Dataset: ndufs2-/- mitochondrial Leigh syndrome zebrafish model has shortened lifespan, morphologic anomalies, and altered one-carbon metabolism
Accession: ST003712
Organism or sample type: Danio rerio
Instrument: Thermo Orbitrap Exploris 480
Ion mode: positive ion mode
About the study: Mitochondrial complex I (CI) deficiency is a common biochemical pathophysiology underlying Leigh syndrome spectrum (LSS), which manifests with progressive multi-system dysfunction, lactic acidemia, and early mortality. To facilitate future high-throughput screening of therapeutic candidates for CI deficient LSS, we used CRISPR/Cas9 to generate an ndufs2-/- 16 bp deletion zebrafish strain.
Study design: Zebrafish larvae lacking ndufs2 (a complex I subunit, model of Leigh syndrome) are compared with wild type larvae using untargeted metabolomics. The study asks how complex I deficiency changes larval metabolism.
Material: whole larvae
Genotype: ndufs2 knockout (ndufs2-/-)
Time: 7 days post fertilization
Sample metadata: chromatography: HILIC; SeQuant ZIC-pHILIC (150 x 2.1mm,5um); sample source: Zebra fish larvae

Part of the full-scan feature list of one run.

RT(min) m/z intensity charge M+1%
8.60 958.494 1.5e5 - -
8.60 333.170 1.4e5 - -
8.60 329.157 1.4e5 - -
8.63 164.009 1.2e6 - -
8.63 888.304 1.1e6 - -
8.63 275.172 9.0e5 1 15
8.63 257.161 8.7e5 - -
8.63 290.146 5.5e5 - -
8.63 214.108 4.1e5 - -
8.63 559.178 3.7e5 - -
8.63 960.994 2.7e5 - -
8.63 1156.591 2.6e5 - -
8.63 195.113 2.6e5 - -
8.63 258.109 1.8e5 - -
8.63 488.236 1.7e5 - -
8.63 179.064 1.4e5 - -
8.65 276.119 1.3e6 - -
8.65 314.041 8.7e5 - -
8.65 239.070 7.4e5 - -
8.65 98.984 6.4e5 - -
8.65 235.093 5.1e5 - -
8.65 284.053 4.2e5 - -
8.65 195.003 4.1e5 - -
8.65 220.004 3.5e5 - -
8.65 1047.900 3.2e5 - -
8.65 302.064 2.9e5 - -
8.65 232.118 1.6e5 - -
8.67 252.073 1.8e6 - -
8.67 205.082 1.5e6 - -
8.67 887.841 1.1e6 - -
8.67 1154.895 7.0e5 - -
8.67 187.072 6.1e5 - -
8.67 1153.692 5.4e5 - -
8.67 304.162 3.3e5 - -
8.67 333.141 3.2e5 - -
8.67 90.091 1.8e5 - -
8.67 239.149 1.7e5 - -
8.70 888.073 1.8e6 - -
8.70 488.176 1.5e6 - -
8.70 888.459 9.0e5 - -
8.70 271.093 6.8e5 - -
8.70 768.124 4.6e5 - -
8.70 1044.171 4.2e5 - -
8.70 375.045 4.0e5 - -
8.70 1149.692 3.9e5 - -
8.70 1045.539 3.6e5 - -
8.70 1064.996 3.4e5 - -
8.70 282.109 3.2e5 - -
8.70 560.080 3.0e5 - -
8.70 1045.267 2.9e5 - -
8.70 1152.891 2.8e5 - -
8.70 158.045 2.5e5 - -
8.72 564.099 1.8e6 - -
8.72 979.832 9.6e5 - -
8.72 176.056 9.3e5 - -
8.72 1112.885 9.0e5 - -
8.72 887.764 8.5e5 - -
8.72 1112.818 6.6e5 - -
8.72 1113.152 6.5e5 - -
8.72 1149.991 5.1e5 - -
8.72 384.057 5.1e5 - -
8.72 888.535 5.0e5 - -
8.72 413.084 4.1e5 - -
8.72 1152.790 4.1e5 - -
8.72 359.168 4.0e5 - -
8.72 404.088 3.6e5 - -
8.72 1156.291 3.4e5 - -
8.72 960.660 2.9e5 2 80
8.72 106.889 2.2e5 - -
8.75 249.999 1.8e6 - -
8.75 775.135 1.5e6 - -
8.75 1175.196 1.4e6 - -
8.75 1068.816 1.2e6 - -
8.75 888.381 1.1e6 - -
8.75 1175.296 1.1e6 - -
8.75 656.097 9.2e5 - -
8.75 1021.180 7.5e5 - -
8.75 986.171 6.7e5 - -
8.75 1192.305 6.3e5 - -
8.75 1192.017 6.1e5 - -
8.75 915.662 5.7e5 - -
8.75 1069.272 5.2e5 - -
8.75 1047.992 5.2e5 - -
8.75 1087.728 4.9e5 - -
8.75 960.910 4.0e5 - -
8.75 1112.750 3.9e5 - -
8.75 1149.592 3.8e5 - -
8.75 1045.812 3.7e5 - -
8.75 888.689 3.4e5 - -
8.75 786.602 3.4e5 - -
8.75 1067.179 2.9e5 - -
8.75 116.586 2.9e5 - -
8.75 186.078 2.8e5 - -
8.75 1040.897 2.6e5 - -
8.75 116.616 2.5e5 - -
8.75 116.576 2.5e5 - -
8.75 116.626 2.4e5 - -
8.75 187.127 2.3e5 - -
8.75 732.555 2.2e5 - -
8.75 106.908 2.2e5 - -
8.77 1068.543 1.8e6 - -
8.77 887.996 1.7e6 - -
8.77 1068.451 1.6e6 - -
8.77 290.021 1.6e6 - -
8.77 1153.791 1.5e6 1 107
8.77 979.581 1.5e6 - -
8.77 424.077 1.4e6 - -
8.77 405.069 1.3e6 - -
8.77 1068.179 1.1e6 - -
8.77 325.103 9.8e5 - -
8.77 1175.697 8.9e5 - -
8.77 950.670 8.5e5 - -
8.77 1048.902 8.3e5 - -
8.77 1068.999 7.7e5 - -
8.77 343.113 6.8e5 - -
8.77 867.134 6.7e5 - -
8.77 461.036 6.6e5 - -
8.77 960.828 5.9e5 - -
8.77 123.980 5.7e5 - -
8.77 979.916 5.3e5 - -
8.77 1069.090 5.2e5 - -
8.77 960.575 5.1e5 1 82
8.77 1048.175 4.6e5 - -
8.77 1152.591 4.4e5 - -
8.77 1087.637 4.1e5 - -
8.77 635.113 4.0e5 - -
8.77 1068.086 3.7e5 - -
8.77 116.596 3.0e5 - -
8.77 807.574 2.8e5 - -
8.77 834.602 2.6e5 - -
8.77 957.574 2.5e5 - -
8.77 1078.170 2.4e5 - -
8.77 958.243 2.3e5 3 117
8.77 106.880 2.3e5 - -
8.77 106.898 2.2e5 - -
8.77 128.255 2.1e5 - -
8.79 961.661 1.9e6 1 61
8.79 1175.397 1.8e6 - -
8.79 270.097 1.8e6 - -
8.79 979.498 1.2e6 - -
8.79 395.110 1.0e6 - -
8.79 224.059 9.7e5 - -
8.79 1175.598 7.3e5 - -
8.79 1174.996 6.8e5 2 175
8.79 1149.892 6.3e5 - -
8.79 231.989 5.9e5 - -
8.79 987.418 4.6e5 - -
8.79 483.047 4.4e5 - -
8.79 1042.534 4.3e5 - -
8.79 333.118 4.1e5 - -
8.79 888.612 4.1e5 - -
8.79 1041.352 3.8e5 - -
8.79 122.996 3.6e5 - -
8.79 1048.266 3.4e5 - -
8.79 1045.082 3.4e5 - -
8.79 1045.449 3.1e5 - -
8.79 116.606 3.1e5 - -
8.79 1037.229 2.0e5 - -
8.82 887.919 1.8e6 - -
8.82 212.039 1.7e6 1 16
8.82 1030.163 1.5e6 1 35
8.82 212.049 1.4e6 - -
8.82 276.156 1.3e6 - -
8.82 1068.361 1.2e6 - -
8.82 1175.096 1.1e6 - -
8.82 1068.908 9.8e5 - -
8.82 979.665 9.7e5 - -
8.82 979.415 6.7e5 3 169
8.82 1068.269 6.2e5 - -
8.82 1150.196 5.8e5 - -
8.82 210.080 5.6e5 - -
8.82 1050.178 5.2e5 - -
8.82 960.742 4.9e5 - -
8.82 979.999 4.3e5 - -
8.82 958.410 3.8e5 - -
8.82 1047.810 3.5e5 - -
8.82 954.409 2.7e5 - -
8.82 645.147 2.4e5 - -
8.82 226.776 2.3e5 - -
8.84 434.111 1.8e6 - -
8.84 1068.634 1.7e6 - -
8.84 616.046 1.5e6 1 19
8.84 262.140 8.5e5 - -
8.84 962.747 7.1e5 - -
8.84 355.012 5.5e5 - -
8.84 788.618 5.4e5 1 59
8.84 535.096 5.3e5 - -
8.84 826.192 5.3e5 - -
8.84 734.571 5.0e5 1 45
8.84 762.593 4.6e5 - -
8.84 806.571 4.5e5 - -
8.84 960.995 4.3e5 - -
8.84 219.134 4.1e5 - -
8.84 357.009 3.8e5 - -
8.84 827.082 3.7e5 - -
8.84 1046.629 2.8e5 - -
8.84 212.061 2.4e5 - -
8.84 251.096 2.3e5 - -
8.84 1052.145 2.2e5 - -
8.84 1145.187 2.1e5 - -
